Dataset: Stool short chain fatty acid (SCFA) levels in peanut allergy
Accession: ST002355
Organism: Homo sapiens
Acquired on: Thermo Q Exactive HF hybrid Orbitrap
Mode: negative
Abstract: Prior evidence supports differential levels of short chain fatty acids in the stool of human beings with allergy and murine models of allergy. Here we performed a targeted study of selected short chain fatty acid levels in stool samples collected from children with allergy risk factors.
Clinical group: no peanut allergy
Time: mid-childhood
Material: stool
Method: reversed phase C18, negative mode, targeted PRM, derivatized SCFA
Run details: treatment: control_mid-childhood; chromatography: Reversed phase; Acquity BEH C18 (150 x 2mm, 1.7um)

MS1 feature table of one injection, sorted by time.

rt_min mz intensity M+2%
10.00 282.9541 7.1e3 -
10.00 176.9517 6.6e3 -
10.01 160.8414 6.5e3 -
10.01 306.9991 1.3e4 -
10.01 393.0203 8.8e3 -
10.01 161.9130 8.0e3 -
10.01 185.0275 6.8e3 -
10.01 375.8786 6.5e3 -
10.02 235.9906 1.4e4 -
10.02 170.9868 9.7e3 -
10.02 217.8540 7.6e3 -
10.02 230.9878 6.5e3 -
10.02 299.1494 1.2e4 -
10.02 314.8746 6.3e3 -
10.02 249.0195 5.8e3 -
10.03 192.9891 1.0e4 -
10.03 287.9061 8.1e3 -
10.03 329.0074 8.1e3 -
10.03 495.0297 9.7e3 -
10.03 242.8750 8.0e3 -
10.03 477.0390 7.7e3 -
10.03 322.8875 6.5e3 -
10.04 450.0946 1.4e4 -
10.04 289.0283 8.1e3 -
10.04 345.0187 7.5e3 -
10.04 162.8385 6.8e3 -
10.04 289.0084 7.3e3 -
10.04 215.0136 6.9e3 -
10.04 228.9638 5.6e3 -
10.05 339.0290 1.9e4 -
10.05 256.1023 1.2e4 -
10.05 426.1180 2.4e4 -
10.05 443.0170 8.8e3 -
10.05 230.9001 6.1e3 -
10.05 265.0310 5.9e3 -
10.05 219.0087 5.8e3 -
10.06 267.0267 1.2e4 -
10.06 192.9454 9.5e3 -
10.06 397.0109 8.7e3 -
10.06 242.9898 7.3e3 -
10.06 212.9974 8.5e3 -
10.06 187.9415 8.2e3 -
10.06 327.9746 7.1e3 -
10.06 275.0128 7.0e3 -
10.07 283.0580 1.2e4 -
10.07 216.9372 1.1e4 -
10.07 170.9869 1.1e4 -
10.07 257.0257 7.2e3 -
10.07 247.9241 6.4e3 -
10.07 285.1267 8.5e3 -
10.07 230.9091 7.7e3 -
10.07 298.8880 7.4e3 -
10.07 224.9958 7.0e3 -
10.08 330.0852 2.8e4 -
10.08 341.0957 1.1e4 -
10.08 267.9093 9.2e3 -
10.08 305.0035 7.9e3 -
10.08 256.9395 7.4e3 -
10.08 282.9541 6.7e3 -
10.08 429.0012 6.2e3 -
10.08 230.9883 6.1e3 -
10.08 165.0430 2.0e4 -
10.08 227.0423 1.3e4 -
10.08 287.9061 8.1e3 -
10.08 404.9813 7.5e3 -
10.08 415.0585 7.2e3 -
10.08 153.8679 7.2e3 -
10.08 329.0074 6.9e3 -
10.08 352.9885 6.6e3 -
10.08 219.8455 5.8e3 -
10.09 431.0331 9.0e3 -
10.09 425.0265 8.2e3 -
10.09 251.0516 6.6e3 -
10.09 366.9843 6.1e3 -
10.09 338.1922 1.3e4 -
10.09 295.0020 9.3e3 -
10.09 203.0136 8.0e3 -
10.09 154.9955 7.5e3 -
10.09 379.0044 7.4e3 -
10.09 392.0055 7.1e3 -
10.09 407.0158 7.1e3 -
10.09 443.8665 6.4e3 -
10.10 198.9226 1.1e4 -
10.10 228.9638 8.3e3 -
10.10 302.8996 7.9e3 -
10.10 335.1733 2.2e4 -
10.10 326.0168 1.0e4 -
10.10 203.8442 7.8e3 -
10.10 245.0050 7.4e3 -
10.10 361.9555 6.8e3 -
10.10 302.9917 6.0e3 -
10.11 187.0185 7.9e3 -
10.11 461.0079 7.4e3 -
10.11 325.0298 6.8e3 -
10.11 234.1583 6.4e3 -
10.12 260.9971 2.9e4 -
10.12 235.8616 1.5e4 -
10.12 262.8517 8.1e3 -
10.12 415.0020 7.7e3 -
10.12 417.0378 7.6e3 -
10.12 174.9979 7.0e3 -
10.12 185.0274 6.7e3 -
10.12 236.9793 6.5e3 -
10.12 199.0008 6.2e3 -
10.12 220.9844 1.2e4 -
10.12 209.9189 7.4e3 -
10.12 342.9840 7.1e3 -
10.12 191.0195 7.0e3 -
10.12 174.9145 6.9e3 -
10.13 229.1447 2.4e4 -
10.13 367.0406 8.1e3 -
10.13 282.9542 7.1e3 -
10.13 217.0094 6.5e3 -
10.13 203.0135 6.4e3 -
10.13 187.9415 8.4e3 -
10.13 366.9842 7.7e3 -
10.13 180.9914 6.2e3 -
10.14 273.0010 6.9e3 -
10.14 374.0147 6.6e3 -
10.14 424.0117 6.5e3 -
10.14 312.0012 1.3e4 -
10.14 170.9868 1.0e4 -
10.14 429.0014 6.3e3 -
10.14 475.0231 6.2e3 -
10.15 164.9282 9.9e3 -
10.15 301.0585 9.1e3 -
10.15 365.1411 9.1e3 -
10.15 436.9877 8.2e3 -
10.15 212.9978 7.7e3 -
10.15 185.0028 7.0e3 -
10.15 327.9745 7.0e3 -
10.15 245.0050 8.0e3 -
10.15 302.9875 8.0e3 -
10.15 232.9448 7.8e3 -
10.15 184.8953 7.4e3 -
10.15 466.9983 7.4e3 -
10.15 443.8664 5.5e3 -
10.15 257.9194 5.4e3 -
10.16 235.9907 1.5e4 -
10.16 169.0865 1.0e4 -
10.16 165.0551 9.4e3 -
10.16 393.0203 7.4e3 -
10.16 256.1922 6.8e3 -
10.16 229.9012 6.6e3 -
10.16 234.1583 6.3e3 -
10.16 315.0644 6.0e3 -
10.16 208.9842 9.4e3 -
10.16 356.8314 8.3e3 -
10.16 212.9965 8.2e3 -
10.16 227.9669 7.3e3 -
10.16 237.9250 7.1e3 -
10.16 200.9194 6.2e3 -
10.17 292.9874 2.3e4 -
10.17 398.9906 7.7e3 -
10.17 234.9344 7.7e3 -
10.17 477.0389 7.5e3 -
10.17 208.0727 7.4e3 -
10.17 291.0278 7.0e3 -
10.17 242.9898 6.8e3 -
10.17 237.1135 8.2e3 -
10.17 349.0297 8.1e3 -
10.17 420.9929 7.3e3 -
10.17 174.9148 6.9e3 -
10.18 328.9874 7.2e3 -
10.18 322.1415 7.2e3 -
10.18 174.9974 7.0e3 -
10.18 219.0451 7.7e3 -
10.18 430.9968 7.3e3 -
10.18 215.1289 7.2e3 -
10.18 318.8756 6.1e3 -
10.18 298.8880 6.0e3 -
10.18 248.0802 5.8e3 -
10.19 151.0393 9.2e3 -
10.19 382.9953 8.5e3 -
10.19 279.0267 6.6e3 -
10.19 259.9342 9.3e3 -
10.20 329.0437 6.5e3 -
10.20 321.0388 7.3e3 -
10.20 224.9793 7.2e3 -
10.20 394.9768 7.2e3 -
10.20 221.9028 7.0e3 -
10.20 242.8750 6.9e3 -
10.20 461.0079 6.9e3 -
10.20 199.0003 6.7e3 -
10.21 461.0443 8.0e3 -
10.21 487.0215 6.1e3 -
10.21 214.9938 6.0e3 -
10.21 329.0072 5.5e3 -
10.21 466.1629 1.1e4 -
10.21 305.0033 7.4e3 -
10.21 272.8995 6.0e3 -
10.21 159.9385 6.0e3 -
10.22 205.0869 9.0e3 -
10.22 339.1953 8.8e3 -
10.22 174.9971 7.3e3 -
10.22 366.9843 6.1e3 -
10.22 197.0757 9.3e3 -
10.22 209.9189 8.0e3 -
10.22 327.9746 6.8e3 -
10.23 176.9516 7.0e3 -
